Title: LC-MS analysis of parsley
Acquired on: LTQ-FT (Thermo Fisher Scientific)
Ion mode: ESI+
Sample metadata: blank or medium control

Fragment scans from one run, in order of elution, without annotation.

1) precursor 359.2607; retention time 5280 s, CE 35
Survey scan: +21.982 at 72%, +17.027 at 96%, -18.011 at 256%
151.1287[68] 197.1571[42] 247.1021[56] 265.1137[100] 276.0684[41]
341.1680[999]

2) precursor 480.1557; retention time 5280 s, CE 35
192.9547[164] 235.2893[170] 265.1943[97] 267.1288[151] 294.3532[101]
306.9378[217] 310.2816[149] 317.2977[165] 319.3004[173] 331.2292[121]
335.2490[209] 348.1626[100] 367.0839[160] 374.4639[99] 412.9661[111]
417.2806[225] 419.1369[482] 421.3388[605] 422.3665[379] 433.2299[143]
434.4614[101] 436.3398[143] 443.4500[165] 444.3137[274] 445.0345[120]
461.2905[999] 461.9625[340] 463.3902[221]

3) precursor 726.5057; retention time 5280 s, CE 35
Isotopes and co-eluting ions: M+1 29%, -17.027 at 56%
236.2781[201] 322.3327[130] 337.0772[85] 339.3036[92] 348.1213[166]
391.2274[78] 400.3738[92] 443.1068[59] 464.3877[118] 544.7697[114]
570.8624[166] 575.4834[95] 579.3824[180] 592.2307[77] 593.1885[144]
597.4683[999] 614.6443[117] 647.3369[230] 655.4670[230] 662.6047[56]
666.1802[111] 670.1192[56] 676.1710[71] 682.3478[59] 694.8845[110]
696.3881[52] 708.2569[410] 709.4174[195]

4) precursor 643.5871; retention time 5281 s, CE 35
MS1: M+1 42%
223.0818[276] 237.0860[158] 281.2502[235] 293.2411[185] 325.3336[322]
356.3141[117] 387.2076[119] 395.2313[165] 399.1510[197] 411.0839[190]
422.8630[120] 440.4185[119] 445.3124[148] 446.2689[148] 453.3725[225]
485.3740[348] 489.3909[142] 497.3262[159] 513.0993[325] 515.3796[125]
518.9312[244] 565.0267[170] 584.1327[361] 601.8845[126] 605.4107[132]
613.6806[193] 619.5783[127] 625.4704[999]

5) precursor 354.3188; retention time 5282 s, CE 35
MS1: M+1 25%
295.2477[94] 313.1997[999] 331.1510[451] 336.2399[671]

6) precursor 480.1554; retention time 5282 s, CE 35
165.9955[65] 183.0192[68] 204.9213[75] 207.9039[109] 218.9301[75]
220.9792[55] 257.1809[78] 301.0089[73] 309.2309[66] 321.0893[62]
335.3436[75] 364.3141[65] 377.7218[112] 378.3260[60] 383.6535[58]
392.4609[213] 417.2101[224] 418.4638[54] 419.3275[151] 421.5050[59]
422.1910[215] 433.6616[78] 438.2534[90] 444.3120[197] 445.1971[132]
461.1791[576] 462.4053[999] 471.6960[102]

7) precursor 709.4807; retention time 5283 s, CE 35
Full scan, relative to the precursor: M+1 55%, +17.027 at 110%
463.2329[95] 521.4607[45] 523.5261[46] 597.5817[999] 649.2171[45]
691.1766[117]

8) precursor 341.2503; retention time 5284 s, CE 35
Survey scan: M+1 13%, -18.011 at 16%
109.0485[42] 123.0475[48] 301.2662[68] 307.2797[67] 325.2813[999]

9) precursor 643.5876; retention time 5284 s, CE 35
207.2485[198] 219.0277[227] 269.1033[123] 281.1213[160] 309.3433[262]
341.3173[180] 347.0727[118] 353.4083[155] 372.1344[222] 381.0410[122]
383.3410[161] 391.2595[121] 401.3572[125] 449.4170[129] 459.2027[121]
461.3610[247] 513.2665[137] 541.1697[114] 555.0997[405] 569.2789[323]
583.4635[174] 590.2352[295] 594.6451[262] 596.5699[168] 597.7106[156]
607.4340[305] 625.1744[999] 626.5854[215]

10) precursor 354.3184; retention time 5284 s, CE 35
295.1542[97] 313.1530[999] 330.9792[396] 336.2743[620]

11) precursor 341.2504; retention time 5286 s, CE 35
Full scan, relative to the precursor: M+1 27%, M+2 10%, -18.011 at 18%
247.2022[69] 305.2877[46] 322.7065[82] 323.3264[999]

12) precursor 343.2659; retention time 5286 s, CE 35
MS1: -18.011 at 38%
307.3023[67] 325.2010[999]

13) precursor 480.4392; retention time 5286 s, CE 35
219.0342[81] 230.0840[62] 237.0278[84] 248.0278[75] 255.2125[61]
266.1434[100] 268.9437[93] 278.2089[173] 308.2584[78] 325.3070[154]
348.1994[109] 364.2935[96] 367.3149[56] 374.2825[104] 392.2639[88]
394.4298[66] 407.1728[68] 418.2272[65] 419.7895[120] 420.6530[118]
422.9181[169] 435.3976[217] 436.4113[113] 439.3573[151] 445.2198[103]
462.3878[999] 463.1966[416] 465.2917[65]

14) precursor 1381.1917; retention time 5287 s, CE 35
705.7543[560] 833.8548[999] 1363.4913[500]

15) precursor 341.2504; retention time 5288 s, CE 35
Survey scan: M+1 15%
135.0663[45] 247.2403[66] 305.2778[52] 323.2967[999]

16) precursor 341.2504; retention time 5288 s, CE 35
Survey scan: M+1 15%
307.2254[76] 325.2066[999]

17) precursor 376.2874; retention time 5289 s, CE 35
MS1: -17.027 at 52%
107.0352[43] 159.1335[91] 186.9527[64] 288.0588[40] 291.2626[43]
299.0991[74] 318.6945[78] 320.2437[52] 331.1124[190] 332.3068[49]
333.2858[198] 336.3062[47] 341.0286[999] 348.8344[64] 358.1283[547]
358.9542[547]

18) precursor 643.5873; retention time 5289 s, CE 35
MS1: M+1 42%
225.0370[189] 323.1233[138] 341.1582[129] 421.7146[184] 422.4269[165]
435.2387[225] 458.2429[129] 481.4108[235] 498.4575[108] 521.6201[128]
523.4113[123] 537.3228[142] 543.1508[160] 545.4978[175] 554.5238[154]
572.3420[158] 582.3920[137] 583.4741[110] 587.1550[197] 590.8134[235]
595.6458[181] 599.3373[277] 601.8069[113] 609.1852[183] 613.0027[159]
626.2640[999] 627.1213[408] 627.7659[376]

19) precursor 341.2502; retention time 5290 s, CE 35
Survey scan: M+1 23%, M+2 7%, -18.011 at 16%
247.2897[55] 323.1838[999]

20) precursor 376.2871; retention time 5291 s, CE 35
112.8790[150] 142.9871[198] 147.0114[253] 165.1505[166] 168.9440[465]
181.8185[217] 185.0934[123] 207.1964[114] 208.0061[242] 211.0034[114]
222.0124[158] 223.0632[157] 235.2693[234] 248.1485[157] 255.3067[201]
281.3438[173] 283.2102[245] 301.0322[313] 309.1388[149] 313.0056[375]
323.2870[182] 327.1603[460] 329.9819[166] 332.1295[233] 338.9432[459]
345.2114[387] 347.8247[261] 359.4403[999]

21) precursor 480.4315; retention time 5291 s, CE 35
151.0217[118] 175.1474[133] 177.0788[230] 178.9398[128] 268.2450[101]
270.0177[134] 275.2260[98] 361.4045[162] 362.3715[160] 363.1212[102]
373.4138[217] 376.4081[348] 379.3856[294] 391.4334[269] 392.2739[205]
406.8476[125] 420.2099[197] 422.3535[235] 423.3507[147] 429.3073[148]
430.1386[123] 433.6506[235] 434.6952[116] 436.3506[115] 441.1772[106]
445.5047[876] 462.1532[895] 463.3214[999]

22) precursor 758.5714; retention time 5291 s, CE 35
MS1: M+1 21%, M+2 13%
280.9191[156] 291.1147[156] 293.1583[451] 299.1770[195] 305.9768[173]
325.1230[217] 375.9968[397] 389.3799[175] 411.7568[450] 437.3201[286]
496.5340[221] 502.8398[820] 511.1164[173] 531.5289[212] 586.3461[203]
612.5510[153] 614.5294[241] 626.3745[312] 628.2335[156] 630.2736[566]
652.5783[442] 684.2856[743] 698.5596[161] 699.9189[181] 700.5751[999]
715.7565[195] 724.5063[165] 741.0107[364]

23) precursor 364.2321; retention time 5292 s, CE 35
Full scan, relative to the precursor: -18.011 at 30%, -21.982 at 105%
136.0610[43] 138.1595[43] 140.0290[101] 149.0521[65] 177.1558[93]
194.1698[152] 203.0394[87] 208.8248[80] 212.9899[89] 237.2528[142]
256.0302[80] 259.2459[98] 263.9011[58] 279.2829[87] 297.2041[232]
304.3374[270] 306.0946[456] 318.1837[52] 322.0674[54] 326.2275[47]
329.3643[77] 333.0462[224] 333.8022[96] 336.2970[174] 346.6833[999]
355.4030[44]

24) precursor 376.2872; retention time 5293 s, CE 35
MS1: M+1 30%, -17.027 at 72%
108.9080[74] 110.8518[110] 124.9784[78] 132.9581[69] 137.0738[55]
142.8790[249] 161.9849[97] 169.2050[172] 199.1293[77] 221.9167[70]
224.8746[85] 231.9030[113] 269.2266[63] 273.0594[63] 281.9995[155]
289.3268[89] 317.2922[70] 319.2291[163] 326.8398[156] 330.1387[87]
332.3179[78] 340.2685[280] 341.3294[286] 344.4277[183] 345.0682[170]
346.1474[90] 358.4179[999] 359.1588[115]

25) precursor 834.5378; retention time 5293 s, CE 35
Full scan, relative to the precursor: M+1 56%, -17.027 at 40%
261.1600[189] 267.0568[55] 330.8254[162] 351.1115[61] 465.0209[125]
469.1612[84] 505.1400[80] 539.1045[213] 543.5468[168] 561.2442[465]
573.6164[999] 575.5477[142] 590.9140[444] 591.5820[158] 608.2745[105]
712.9590[90] 718.3407[93] 736.5732[106] 746.6541[103] 763.2017[95]
773.8840[70] 775.1570[57] 776.7823[57] 781.4323[87] 788.4709[80]
799.4129[312] 816.6768[526] 817.4094[851]

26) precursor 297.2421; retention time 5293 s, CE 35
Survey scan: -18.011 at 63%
239.0745[102] 261.1422[114] 279.1508[999] 280.2254[170] 281.1671[57]

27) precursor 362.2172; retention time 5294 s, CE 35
138.8696[131] 156.9264[60] 186.1568[88] 189.1097[102] 232.9825[102]
241.2804[60] 250.1908[43] 250.9262[50] 252.7534[92] 278.0245[81]
292.2434[87] 299.0952[85] 299.9977[78] 302.2508[85] 304.1240[174]
305.3135[117] 312.2182[46] 313.2725[150] 318.1885[74] 326.2302[128]
327.1546[256] 331.7159[121] 339.3148[162] 344.2451[999] 344.9893[999]
352.7932[181]

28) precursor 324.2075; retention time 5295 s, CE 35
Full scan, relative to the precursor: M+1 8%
268.1770[999]

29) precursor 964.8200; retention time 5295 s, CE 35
313.0445[689] 333.3749[236] 377.9181[245] 494.1376[191] 680.0439[999]
701.2252[187] 705.2936[979] 759.7061[684] 769.7321[618] 796.4706[167]
831.8425[449] 910.5861[422] 927.9424[836] 945.8681[240] 947.1955[259]

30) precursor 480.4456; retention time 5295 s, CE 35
159.0525[88] 168.9079[107] 176.8718[120] 197.1919[90] 230.9148[87]
249.1357[71] 251.9726[69] 261.1633[128] 268.3063[71] 275.0574[80]
281.0640[77] 292.2483[81] 299.0496[57] 311.3771[106] 320.1345[200]
323.1844[57] 334.1512[61] 335.8268[89] 336.8295[124] 362.1587[89]
379.3593[101] 391.4161[88] 406.3965[78] 408.2526[129] 419.9697[66]
422.3818[113] 462.5208[999] 463.2845[512]

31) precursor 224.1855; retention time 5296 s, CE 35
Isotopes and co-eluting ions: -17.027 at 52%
182.8447[999] 207.0671[264] 207.9445[44]

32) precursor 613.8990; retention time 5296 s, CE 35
197.0724[315] 205.1818[737] 253.2267[655] 267.2527[302] 309.2834[457]
327.3386[485] 357.3392[395] 359.8232[315] 365.0697[551] 367.1850[504]
384.3840[318] 391.2747[284] 407.2708[300] 469.2764[530] 481.3801[301]
492.8170[279] 495.4377[293] 501.4897[620] 525.6707[702] 527.3621[300]
539.3824[522] 553.1110[879] 555.3050[801] 578.1309[301] 578.9148[611]
595.1002[999] 595.8996[691] 596.5269[591]

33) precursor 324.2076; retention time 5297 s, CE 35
268.2378[999]

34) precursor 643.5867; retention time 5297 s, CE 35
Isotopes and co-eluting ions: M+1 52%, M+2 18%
210.2074[138] 255.0599[116] 323.3455[125] 353.1993[136] 370.2759[139]
378.6602[299] 382.3130[182] 399.3636[168] 432.3199[134] 442.2399[118]
446.7087[293] 455.4377[215] 470.4782[222] 508.9908[139] 537.0738[268]
557.2436[118] 568.9266[152] 570.2050[156] 579.3409[157] 582.1423[150]
584.0986[240] 590.7805[156] 595.2164[236] 608.2698[120] 608.9870[531]
626.0980[999] 626.9432[834] 627.5966[142]

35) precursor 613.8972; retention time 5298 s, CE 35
231.0947[298] 247.2141[364] 249.2625[585] 251.1091[355] 267.1473[537]
295.1632[355] 323.3192[380] 325.2850[413] 344.1686[346] 391.4656[295]
393.1094[314] 407.4125[320] 412.4342[775] 425.4660[876] 441.4702[712]
467.3073[287] 481.0722[457] 482.5477[371] 520.4945[322] 530.7825[435]
540.2037[354] 553.3627[999] 554.3716[381] 567.3514[448] 568.3771[360]
571.5916[358] 581.6346[522] 595.0456[676]

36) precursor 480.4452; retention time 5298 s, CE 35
205.1785[383] 212.9790[511] 216.0573[645] 249.0296[328] 251.2237[453]
252.1326[434] 275.1299[645] 278.1326[397] 279.1991[333] 306.0826[765]
308.0821[357] 342.3343[410] 381.6540[371] 399.4041[581] 408.1627[411]
409.2929[376] 418.3399[399] 419.8030[562] 420.4111[792] 421.2143[603]
422.3348[733] 434.1723[984] 445.5199[330] 449.4812[470] 461.8213[383]
462.5132[702] 463.3779[999] 464.1330[402]

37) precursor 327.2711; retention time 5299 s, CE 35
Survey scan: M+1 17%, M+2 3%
249.1997[86] 250.8921[151] 252.9265[201] 255.1707[131] 283.0869[41]
293.2329[45] 311.1934[999]

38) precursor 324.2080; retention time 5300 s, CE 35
268.1275[999]

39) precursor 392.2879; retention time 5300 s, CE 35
113.0191[66] 147.1566[59] 149.0019[670] 150.1428[186] 159.0105[88]
166.9920[234] 170.8697[56] 185.1609[56] 223.0993[58] 226.8913[65]
242.8667[63] 255.0031[124] 278.9978[100] 280.0572[282] 287.1896[90]
291.1871[98] 300.9875[98] 304.1444[56] 305.1263[56] 311.0797[58]
314.8102[44] 334.3585[208] 341.1205[48] 349.2960[58] 350.2548[93]
357.3753[133] 374.2378[999] 375.1132[325]

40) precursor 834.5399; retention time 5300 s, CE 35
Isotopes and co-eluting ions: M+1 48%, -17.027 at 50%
305.1968[105] 313.3012[862] 335.4101[504] 352.9525[79] 419.2084[195]
465.2151[128] 474.1454[84] 499.3520[247] 539.4601[336] 544.6939[145]
561.4120[354] 573.5603[876] 574.5469[77] 590.5555[83] 591.4067[999]
666.2509[112] 676.7978[74] 705.5572[71] 734.4376[71] 745.1094[170]
762.4788[96] 763.4364[110] 774.5272[86] 779.9717[69] 781.6345[92]
799.4099[353] 816.7667[851] 817.4236[653]

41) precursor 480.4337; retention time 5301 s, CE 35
143.0752[81] 168.1451[114] 221.1228[205] 285.2072[102] 295.9391[105]
311.2909[158] 322.3727[124] 335.3149[112] 337.3203[125] 346.3223[73]
363.2908[129] 366.2909[92] 391.4423[72] 392.3817[146] 402.0862[94]
418.0247[436] 420.2809[270] 422.1131[178] 423.2935[93] 424.3244[156]
439.4596[116] 444.9825[112] 446.4874[73] 451.7499[90] 452.4467[77]
462.3573[999] 463.2300[412] 470.7909[147]

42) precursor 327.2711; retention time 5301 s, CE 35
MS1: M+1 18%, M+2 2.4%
174.9832[60] 183.0426[93] 197.1009[54] 215.2656[48] 249.2253[45]
250.9976[199] 253.0143[266] 255.1385[213] 283.1679[73] 292.9559[77]
309.1652[40] 311.1985[999]

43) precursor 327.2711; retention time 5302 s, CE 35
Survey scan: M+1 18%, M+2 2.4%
154.9398[41] 214.0710[68] 228.1508[45] 250.2249[64] 292.2400[42]
310.2616[999]

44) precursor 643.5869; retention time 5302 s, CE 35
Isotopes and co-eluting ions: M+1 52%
246.0810[266] 306.8996[314] 377.3702[500] 387.6554[257] 398.0297[499]
405.9741[490] 426.4197[408] 432.2226[319] 458.1378[303] 473.0376[247]
477.7775[295] 481.3469[436] 496.2307[333] 497.2695[294] 533.0225[284]
538.5771[269] 557.4827[296] 562.9081[325] 567.1951[320] 581.5163[244]
584.4224[367] 591.3831[999] 598.2354[275] 599.2267[444] 608.3739[308]
609.2090[332] 626.6155[830] 627.2377[461]

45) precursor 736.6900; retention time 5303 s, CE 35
345.0903[257] 377.3101[130] 394.2975[151] 400.3770[131] 468.9942[203]
474.5275[152] 484.3955[206] 492.4179[183] 521.4937[163] 533.8937[253]
549.2589[169] 560.9802[158] 575.0510[141] 581.1321[320] 593.6674[179]
601.4333[197] 618.6418[195] 630.3381[180] 633.3791[146] 647.0030[136]
648.3919[305] 662.6474[211] 672.9984[197] 674.9462[500] 681.4590[190]
689.8278[179] 718.2910[999] 719.5341[659]

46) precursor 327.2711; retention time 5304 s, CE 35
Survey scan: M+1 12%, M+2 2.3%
137.0028[55] 174.9586[79] 180.9158[45] 214.9893[62] 251.1437[114]
252.9115[267] 255.2475[164] 283.2012[51] 287.8796[48] 297.3558[84]
309.0353[42] 311.1927[999]

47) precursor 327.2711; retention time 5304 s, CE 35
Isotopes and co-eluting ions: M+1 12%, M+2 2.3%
214.0854[41] 282.2238[79] 292.2065[77] 309.2754[62] 310.2568[999]

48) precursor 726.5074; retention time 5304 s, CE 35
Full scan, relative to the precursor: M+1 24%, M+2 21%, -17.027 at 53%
332.1458[117] 376.4157[129] 395.1829[185] 409.3719[167] 447.9048[122]
450.1989[110] 452.3636[87] 453.1187[117] 478.4332[126] 487.4218[100]
522.0366[86] 523.3983[217] 557.4453[112] 564.0075[193] 566.7213[103]
570.1817[129] 572.4561[99] 597.5528[999] 612.5148[78] 638.5861[169]
646.5167[91] 647.4778[252] 655.3587[112] 680.5136[91] 694.7089[183]
708.3627[564] 709.3239[629] 716.9805[87]

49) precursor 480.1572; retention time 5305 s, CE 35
150.8346[67] 205.1326[79] 211.1938[67] 215.2439[75] 236.9591[72]
241.0019[64] 250.2913[103] 287.0427[86] 310.3418[107] 319.2726[127]
338.0133[93] 364.2372[73] 365.4395[221] 379.4429[87] 394.3689[81]
399.9659[63] 419.1109[110] 420.2271[104] 421.4037[186] 422.3945[218]
425.2820[78] 431.3358[112] 434.3969[232] 443.4419[171] 444.3573[64]
461.3726[676] 462.2188[999] 462.9928[64]

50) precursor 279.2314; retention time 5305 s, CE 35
80.9423[98] 94.9640[245] 109.0775[189] 137.0906[94] 147.1604[128]
148.9302[128] 151.1199[107] 163.0350[118] 164.9099[178] 166.9933[149]
173.1565[150] 177.0700[144] 179.1329[111] 187.0618[115] 191.0291[129]
193.0580[345] 195.0884[153] 209.0778[189] 219.2545[89] 221.0253[386]
223.0706[118] 233.7717[84] 235.0899[400] 237.2379[88] 251.1660[122]
253.0902[120] 261.1797[999] 263.0256[219]

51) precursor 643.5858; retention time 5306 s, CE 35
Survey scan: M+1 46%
237.1398[248] 242.2314[271] 249.0692[372] 295.1313[446] 355.1644[436]
367.1132[414] 372.1091[438] 415.2368[411] 427.3066[212] 437.4548[198]
440.0779[222] 441.5028[215] 445.4709[201] 448.3201[335] 451.3287[224]
455.9338[329] 467.4381[426] 493.4880[458] 495.2443[515] 497.3392[239]
525.3734[350] 541.3841[234] 569.4077[232] 583.2151[205] 597.2391[347]
620.3098[311] 625.1245[999] 626.2541[322]
